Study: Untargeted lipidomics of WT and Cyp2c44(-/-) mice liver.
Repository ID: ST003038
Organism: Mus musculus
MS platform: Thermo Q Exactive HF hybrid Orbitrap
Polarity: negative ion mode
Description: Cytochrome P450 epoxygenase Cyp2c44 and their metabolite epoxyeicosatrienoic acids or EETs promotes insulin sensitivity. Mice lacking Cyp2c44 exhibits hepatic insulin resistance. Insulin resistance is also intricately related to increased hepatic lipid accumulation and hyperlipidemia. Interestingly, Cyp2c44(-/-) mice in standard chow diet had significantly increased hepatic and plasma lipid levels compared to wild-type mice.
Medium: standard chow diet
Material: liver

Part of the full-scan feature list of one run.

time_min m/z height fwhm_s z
3.95 878.5565 5.7e5 7 1
3.95 612.0373 4.1e5 6 3
3.95 910.5611 3.0e5 9 1
3.95 335.2234 2.7e5 8 1
3.95 726.3105 2.2e5 8 1
3.95 613.3804 1.5e5 6 -
3.95 629.3206 1.4e5 7 -
3.95 1247.6509 1.3e5 6 1
3.95 373.2023 1.3e5 6 -
3.95 318.2161 1.2e5 14 -
3.95 495.3333 1.1e5 45 -
3.95 529.3382 1.1e5 34 -
3.95 585.3640 9.9e4 46 -
3.97 450.2631 4.5e5 8 1
3.97 469.3172 1.5e5 42 -
3.99 410.2376 1.3e6 8 1
3.99 500.2788 1.6e5 6 -
3.99 696.2928 1.0e5 8 -
4.01 442.3169 2.4e5 6 -
4.03 621.3044 2.8e5 6 1
4.03 321.2441 2.3e5 8 -
4.03 343.2481 1.2e5 16 -
4.05 582.2843 2.6e5 7 -
4.05 299.2597 2.1e5 18 -
4.05 381.2651 1.8e5 16 -
4.05 868.5143 1.2e5 6 -
4.05 253.2174 9.9e4 21 -
4.05 397.1684 9.5e4 7 -
4.07 592.2656 9.9e5 8 1
4.07 353.2703 5.9e5 16 -
4.07 521.3069 5.8e5 8 -
4.07 300.9623 4.7e5 6 -
4.07 522.3025 1.8e5 7 -
4.07 434.2375 1.6e5 6 -
4.09 524.0566 7.9e5 9 -
4.09 267.1966 6.4e5 7 1
4.09 1574.8492 5.9e5 5 1
4.09 524.4898 4.4e5 10 -
4.09 624.2020 3.8e5 7 1
4.09 249.1496 3.6e5 8 -
4.09 1071.5451 2.6e5 5 1
4.09 425.2919 2.0e5 43 1
4.09 571.3848 1.6e5 27 -
4.09 315.1969 1.6e5 6 -
4.09 608.2390 1.4e5 7 -
4.09 231.9316 1.0e5 13 -
4.09 397.2261 9.9e4 5 -
4.09 505.2659 9.5e4 37 -
4.09 557.2907 9.5e4 7 -
4.09 328.2371 9.4e4 91 -
4.09 581.3692 9.3e4 38 -
4.09 447.1880 9.2e4 79 -
4.11 1017.5952 5.1e5 6 1
4.11 371.2807 2.4e5 15 -
4.11 373.1511 1.6e5 88 -
4.11 285.0985 1.0e5 89 -
4.11 459.2241 9.9e4 91 -
4.11 471.3327 9.9e4 34 -
4.13 524.2058 3.2e5 5 -
4.13 1081.6479 1.9e5 6 1
4.13 404.3016 1.1e5 6 -
4.13 611.3803 1.0e5 30 -
4.15 1091.6111 1.2e6 5 1
4.15 552.3096 7.0e5 7 1
4.15 538.2950 2.6e5 9 -
4.15 457.3177 2.3e5 22 1
4.15 589.3886 2.0e5 5 -
4.15 361.2391 1.9e5 8 -
4.15 485.3489 1.5e5 48 -
4.16 293.2126 1.2e6 7 1
4.16 436.2529 7.2e5 6 1
4.16 656.3180 5.9e5 6 1
4.16 1179.6637 5.4e5 5 1
4.16 397.2961 5.3e5 17 1
4.16 528.3089 4.6e5 6 1
4.16 578.3018 4.1e5 6 1
4.16 325.1848 3.2e5 13 1
4.16 427.3068 2.7e5 31 1
4.16 465.3222 1.8e5 19 -
4.16 455.3021 1.7e5 22 -
4.16 557.3697 1.6e5 33 -
4.16 523.3645 1.2e5 79 -
4.16 479.3380 1.1e5 23 -
4.18 311.2235 1.1e6 7 1
4.18 327.2546 6.1e5 8 1
4.18 680.3181 4.2e5 6 1
4.18 439.3067 3.2e5 20 -
4.18 602.3018 2.7e5 6 -
4.18 391.2858 1.8e5 8 -
4.18 475.2190 9.4e4 70 -
4.21 1107.6638 7.1e5 5 1
4.21 507.2729 6.5e5 6 1
4.21 539.3588 1.6e5 51 -
4.21 385.2602 1.6e5 14 -
4.21 499.3286 1.4e5 29 -
4.21 543.3905 1.2e5 27 -
4.21 468.3414 9.7e4 27 -
4.21 383.2444 9.3e4 22 -
4.22 365.2700 9.7e5 10 1
4.22 513.3433 1.9e5 34 -
